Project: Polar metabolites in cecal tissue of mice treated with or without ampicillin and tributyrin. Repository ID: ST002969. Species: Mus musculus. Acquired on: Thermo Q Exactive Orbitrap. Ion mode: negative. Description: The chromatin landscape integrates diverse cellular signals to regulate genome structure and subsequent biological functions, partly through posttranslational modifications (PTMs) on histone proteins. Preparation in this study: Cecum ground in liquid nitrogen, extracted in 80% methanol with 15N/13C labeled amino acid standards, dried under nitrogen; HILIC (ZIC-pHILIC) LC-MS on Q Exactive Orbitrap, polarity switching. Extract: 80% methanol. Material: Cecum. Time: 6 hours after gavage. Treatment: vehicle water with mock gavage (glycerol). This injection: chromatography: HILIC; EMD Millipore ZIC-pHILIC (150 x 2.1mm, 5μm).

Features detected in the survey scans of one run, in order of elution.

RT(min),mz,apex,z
7.90,160.063,5.0e4,-
7.90,104.026,4.9e4,-
7.90,94.041,4.7e4,-
7.93,110.958,3.0e5,-
7.93,134.036,1.9e5,-
7.97,122.036,1.8e5,-
7.97,147.068,1.6e5,-
7.97,186.078,1.5e5,-
7.97,150.067,1.5e5,-
7.97,60.978,1.2e5,-
7.97,355.045,9.4e4,-
7.97,333.134,7.4e4,-
7.97,112.017,7.3e4,-
7.97,200.094,6.4e4,-
7.97,133.041,5.5e4,-
7.97,152.046,4.8e4,-
7.97,158.047,4.5e4,-
7.97,191.057,4.3e4,-
7.97,450.094,5.1e4,-
8.00,249.062,6.4e4,-
8.00,88.988,6.3e4,-
8.00,165.056,6.1e4,-
8.00,97.030,5.0e4,-
8.00,119.025,4.5e4,-
8.00,451.090,2.0e5,-
8.00,745.392,5.5e4,1
8.03,84.951,4.1e5,-
8.03,103.004,2.9e5,-
8.03,192.023,2.3e5,-
8.03,57.034,2.2e5,-
8.03,130.087,1.5e5,-
8.03,315.124,1.4e5,1
8.03,59.025,1.0e5,-
8.03,152.035,9.2e4,-
8.03,435.089,6.2e4,-
8.03,153.031,5.0e4,-
8.03,251.079,4.8e4,-
8.04,481.194,2.3e5,1
8.04,509.114,2.0e5,1
8.04,559.194,1.1e5,1
8.04,591.106,5.5e4,1
8.06,279.039,4.6e5,1
8.06,327.024,3.4e5,-
8.06,306.058,3.0e5,1
8.06,200.056,2.9e5,1
8.06,60.977,1.6e5,-
8.06,122.025,1.3e5,-
8.06,329.021,9.0e4,-
8.06,265.044,5.3e4,-
8.06,261.007,4.5e4,-
8.06,140.035,4.3e4,-
8.07,454.151,2.8e5,1
8.07,667.346,1.5e5,1
8.07,525.088,1.4e5,1
8.07,739.189,9.1e4,1
8.07,651.351,5.7e4,1
8.09,72.994,2.3e5,-
8.09,110.025,2.3e5,-
8.09,311.050,1.0e5,-
8.09,154.087,6.9e4,-
8.09,367.013,6.8e4,-
8.09,103.015,5.8e4,-
8.10,731.308,4.4e5,1
8.10,704.264,8.3e4,1
8.12,244.059,1.1e5,-
8.12,133.052,9.9e4,-
8.12,170.997,8.6e4,-
8.12,123.902,7.2e4,-
8.12,291.072,6.5e4,-
8.12,423.275,5.7e4,-
8.12,241.108,5.2e4,-
8.13,443.156,4.6e4,1
8.16,61.008,1.7e5,-
8.16,245.078,9.9e4,-
8.16,363.105,6.1e4,-
8.16,167.002,5.5e4,-
8.19,177.040,1.2e5,-
8.19,661.190,1.3e5,1
8.19,461.190,5.6e4,-
8.22,160.025,1.4e5,-
8.22,162.023,5.4e4,-
8.23,442.079,1.9e5,-
8.25,417.119,1.7e5,1
8.25,345.228,6.1e4,-
8.25,60.962,4.4e4,-
8.28,379.101,2.3e5,-
8.28,72.993,1.9e5,-
8.28,91.030,1.2e5,-
8.28,100.004,7.9e4,-
8.28,164.039,4.8e4,-
8.32,72.995,1.9e5,-
8.32,163.018,1.5e5,-
8.32,61.009,1.5e5,-
8.32,217.119,1.0e5,-
8.32,203.019,7.2e4,-
8.32,136.007,4.3e4,-
8.32,708.340,5.6e4,1
8.35,294.993,1.6e5,-
8.35,204.066,1.2e5,-
8.35,346.119,7.2e4,-
8.35,293.997,6.1e4,-
8.35,445.127,4.5e4,-
8.38,115.004,4.3e5,1
8.38,136.028,2.5e5,1
8.38,293.052,2.0e5,1
8.38,309.026,8.0e4,-
8.42,609.330,4.8e4,1
8.44,82.041,3.8e5,1
8.44,193.072,2.7e5,-
8.44,393.084,1.2e5,1
8.44,69.009,1.1e5,-
8.44,157.013,7.8e4,-
8.44,173.083,6.4e4,-
8.44,93.009,6.1e4,-
8.44,84.020,5.7e4,-
8.44,173.057,5.4e4,-
8.47,204.981,9.7e4,-
8.47,146.046,4.8e4,-
8.47,177.078,4.6e4,-
8.51,72.995,1.7e5,-
8.51,61.008,1.4e5,-
8.51,60.931,4.7e4,-
8.54,190.051,1.0e5,-
8.54,201.088,5.0e4,-
8.54,157.087,4.9e4,-
8.57,254.070,2.5e5,1
8.57,61.008,8.8e4,-
8.60,91.030,2.3e5,1
8.60,66.010,2.1e5,-
8.60,61.008,1.5e5,-
8.60,133.052,1.2e5,-
8.60,90.010,1.2e5,-
8.60,122.036,1.1e5,-
8.60,108.020,1.1e5,-
8.60,69.009,8.7e4,-
8.60,105.046,7.6e4,-
8.60,134.072,7.2e4,-
8.60,93.009,7.0e4,-
8.60,94.005,6.2e4,-
8.60,172.063,6.2e4,-
8.60,84.020,5.2e4,-
8.60,161.083,4.9e4,-
8.60,189.078,4.7e4,-
8.60,116.025,4.6e4,-
8.63,128.010,2.5e5,-
8.63,230.148,4.6e4,-
8.67,74.991,1.4e5,-
8.67,179.035,4.4e4,-
8.70,101.025,3.1e5,1
8.70,130.087,1.6e5,-
8.70,95.986,4.4e4,-
8.73,57.034,2.5e5,-
8.76,166.054,4.8e5,-
8.76,153.019,7.6e4,-
8.76,123.902,6.3e4,-
8.77,460.176,1.4e5,1
8.79,229.144,2.7e5,-
8.79,91.030,1.8e5,-
8.79,184.061,1.4e5,-
8.83,165.056,3.2e5,-
8.83,72.995,1.5e5,-
8.83,173.046,6.7e4,-
8.83,119.050,5.5e4,-
8.83,121.066,4.7e4,-
8.83,536.208,1.8e5,1
8.86,61.008,1.4e5,-
8.92,82.041,3.9e5,-
8.92,91.030,2.5e5,-
8.92,131.036,1.6e5,-
8.92,159.068,1.5e5,-
8.92,163.062,1.2e5,-
8.92,105.046,1.1e5,-
8.92,160.062,9.1e4,-
8.92,93.010,9.0e4,-
8.92,152.035,4.5e4,-
8.93,619.278,5.0e4,-
8.95,111.009,3.5e5,-
8.95,130.023,2.0e5,-
8.95,72.995,1.4e5,-
8.95,117.056,7.3e4,-
8.95,202.029,6.3e4,-
8.95,194.997,4.7e4,-
8.95,136.020,4.3e4,-
8.99,132.012,4.4e5,-
9.02,60.977,1.5e5,-
9.02,146.061,1.1e5,-
9.02,162.067,5.2e4,-
9.02,171.078,4.3e4,-
9.02,602.313,1.4e5,1
9.02,456.182,4.3e4,-
9.05,109.041,4.7e5,1
9.05,91.030,1.9e5,-
9.05,144.046,1.9e5,-
9.05,136.052,1.7e5,-
9.05,133.052,1.6e5,-
9.05,118.041,1.2e5,-
9.05,69.009,7.1e4,-
9.05,173.083,6.1e4,-
9.05,146.072,5.4e4,-
9.05,94.005,5.1e4,-
9.05,189.078,4.6e4,-
9.05,138.031,4.2e4,-
9.08,66.010,2.0e5,-
9.08,121.052,1.8e5,-
9.08,122.036,1.3e5,-
9.08,108.020,1.2e5,-
9.08,150.067,1.0e5,-
9.08,175.062,6.4e4,-
9.08,144.057,6.3e4,-
9.08,116.025,4.9e4,-
9.08,84.020,4.4e4,-
9.11,169.098,1.8e5,-
9.11,123.056,1.1e5,-
9.11,273.073,4.5e4,-
9.11,193.024,4.5e4,-
9.15,221.030,2.1e5,-
9.15,142.999,9.8e4,-
9.15,163.025,5.3e4,-
9.15,231.062,5.0e4,-
9.15,60.931,4.5e4,-
9.18,174.099,4.2e5,-
9.18,128.010,4.0e5,-
9.18,144.030,1.0e5,-
9.18,147.045,8.8e4,-
9.18,93.009,6.7e4,-
9.18,108.040,4.8e4,-
9.18,173.096,4.2e4,-
9.21,144.103,3.3e5,1
9.21,162.077,2.7e5,-
9.21,116.072,2.1e5,-
9.21,149.045,1.8e5,-
9.21,188.093,1.7e5,-
9.21,331.119,5.7e4,-
9.21,158.119,5.4e4,-
9.21,165.041,4.9e4,-
9.24,90.010,1.1e5,-
9.24,105.046,7.7e4,-
9.24,172.063,6.8e4,-
9.24,178.072,5.5e4,-
9.24,202.073,4.5e4,-
9.24,146.082,4.4e4,-
9.24,118.023,4.3e4,-
9.27,123.902,8.7e4,-
9.27,190.108,6.7e4,-
9.27,206.997,6.0e4,-
9.27,202.109,4.6e4,-
9.28,514.673,1.1e5,2
9.28,525.666,4.4e4,2
9.30,102.056,2.6e5,-
9.30,130.051,2.2e5,-
9.30,236.114,1.3e5,-
9.30,142.051,4.9e4,-
9.30,79.957,4.8e4,-
9.34,72.996,1.7e5,-
9.34,513.666,7.4e4,2
9.37,188.035,3.6e5,1
9.37,60.977,1.3e5,-
9.37,131.036,7.3e4,-
9.40,137.105,3.8e5,-
9.40,281.099,2.4e5,-
9.43,60.978,1.2e5,-
9.43,322.117,4.7e4,-
9.44,501.666,5.8e4,-
9.46,296.617,1.0e5,-
9.46,184.098,6.0e4,-
9.47,594.242,1.8e5,1
9.47,600.297,9.0e4,-
9.53,61.972,6.7e4,-
9.53,140.969,5.7e4,-
9.56,131.036,1.7e5,-
9.56,93.009,7.7e4,-
9.56,127.051,5.2e4,-
9.59,145.052,4.8e5,1
9.59,120.057,1.8e5,-
9.59,134.036,1.7e5,-
9.59,118.041,1.5e5,-
9.59,157.052,1.5e5,-
9.59,133.052,1.0e5,-
9.59,198.078,8.5e4,-
9.59,146.072,5.8e4,-
9.59,352.051,5.6e4,-
9.59,158.047,5.4e4,-
9.59,162.067,4.9e4,-
9.59,213.089,4.8e4,-
9.59,184.062,4.5e4,-
9.59,128.072,4.4e4,-
9.59,139.051,4.3e4,-
9.59,161.083,4.2e4,-
9.62,330.069,3.4e5,1
9.62,268.070,1.8e5,-
9.62,62.985,1.3e5,-
9.62,62.004,7.6e4,-
9.62,335.061,5.2e4,-
9.63,557.137,2.6e5,1
9.63,803.236,1.9e5,1
9.63,478.162,1.7e5,1
9.63,543.140,1.5e5,1
9.63,598.150,1.3e5,1
9.63,573.111,1.1e5,1
9.63,825.218,5.7e4,1
9.65,62.997,3.7e5,-
9.65,63.993,2.2e5,-
9.65,66.010,2.0e5,-
9.65,61.008,1.2e5,-
9.65,69.009,6.7e4,-
9.68,130.041,1.5e5,-
9.68,159.068,1.2e5,-
9.68,171.068,1.2e5,-
9.68,108.020,1.2e5,-
9.68,186.079,1.1e5,-
9.68,133.052,1.0e5,-
9.68,150.067,9.6e4,-
9.68,147.068,9.4e4,-
9.68,60.978,8.5e4,-
9.68,175.062,7.0e4,-
9.68,173.083,6.9e4,-
9.68,121.041,6.9e4,-
9.68,144.057,5.6e4,-
9.68,253.119,5.2e4,-
9.68,116.025,4.8e4,-
9.68,172.063,4.6e4,-
9.69,481.208,6.7e4,1
9.71,93.010,5.6e4,-
9.71,123.020,4.5e4,-
9.72,616.292,2.5e5,1
9.72,478.187,8.6e4,-
9.75,127.015,4.8e4,-
9.75,755.319,1.4e5,1
9.75,467.086,7.7e4,1
9.81,253.031,1.2e5,-
9.81,196.028,1.1e5,-
9.81,61.973,8.5e4,-
9.81,114.056,6.1e4,-
9.84,137.104,3.7e5,-
9.84,146.966,2.6e5,-
9.84,134.072,6.1e4,-
9.87,126.905,2.1e5,-
9.87,338.088,7.1e4,-
9.88,509.219,7.5e4,1
9.88,698.326,5.8e4,1
9.90,61.008,1.0e5,-
9.90,62.004,8.4e4,-
9.90,350.120,6.8e4,-
9.90,227.129,4.3e4,-
9.94,209.067,3.5e5,-
9.94,283.078,2.0e5,-
9.97,178.018,2.7e5,-
9.97,163.061,2.3e5,-
9.97,289.037,1.4e5,-
9.97,181.051,1.3e5,-
9.97,128.960,5.7e4,-
9.97,288.041,4.9e4,-
10.00,145.052,4.7e5,-
10.00,82.041,4.4e5,-
10.00,92.025,3.8e5,-
10.00,121.052,3.3e5,-
10.00,65.014,3.1e5,-
10.00,107.044,2.5e5,-
10.00,68.014,2.4e5,-
10.00,91.030,2.3e5,-
10.00,65.998,2.1e5,-
10.00,136.052,2.1e5,-
10.00,120.057,2.0e5,-
10.00,72.997,2.0e5,-
10.00,148.052,1.9e5,-
10.00,134.036,1.8e5,-
10.00,131.036,1.7e5,-
10.00,130.041,1.6e5,-
10.00,124.052,1.4e5,-
10.00,133.052,1.3e5,-
10.00,102.020,9.1e4,-
10.00,100.004,6.3e4,-
10.00,96.057,5.4e4,-
10.03,285.094,2.0e5,-
10.03,213.012,7.3e4,-
10.03,129.039,5.7e4,-
10.03,100.041,5.5e4,-
10.06,88.041,4.5e5,-
10.06,222.098,2.3e5,-
10.06,60.977,1.1e5,-
10.06,119.035,6.6e4,-
10.07,461.208,4.2e4,-
10.10,117.056,9.0e4,-
10.13,84.991,1.3e5,-
10.13,89.001,9.2e4,-
10.13,89.043,8.4e4,-
10.13,194.997,6.1e4,-
10.13,56.996,5.7e4,-
10.16,96.970,1.4e5,-
10.16,88.970,1.3e5,-
10.16,220.083,5.6e4,-
10.19,72.997,3.7e5,-
10.19,160.062,3.3e5,-
10.19,66.010,1.2e5,-
10.19,89.133,1.1e5,-
10.19,61.008,1.0e5,-
10.19,89.046,7.6e4,-
10.19,61.997,6.3e4,-
10.19,133.031,4.6e4,-
10.22,137.036,5.7e4,-
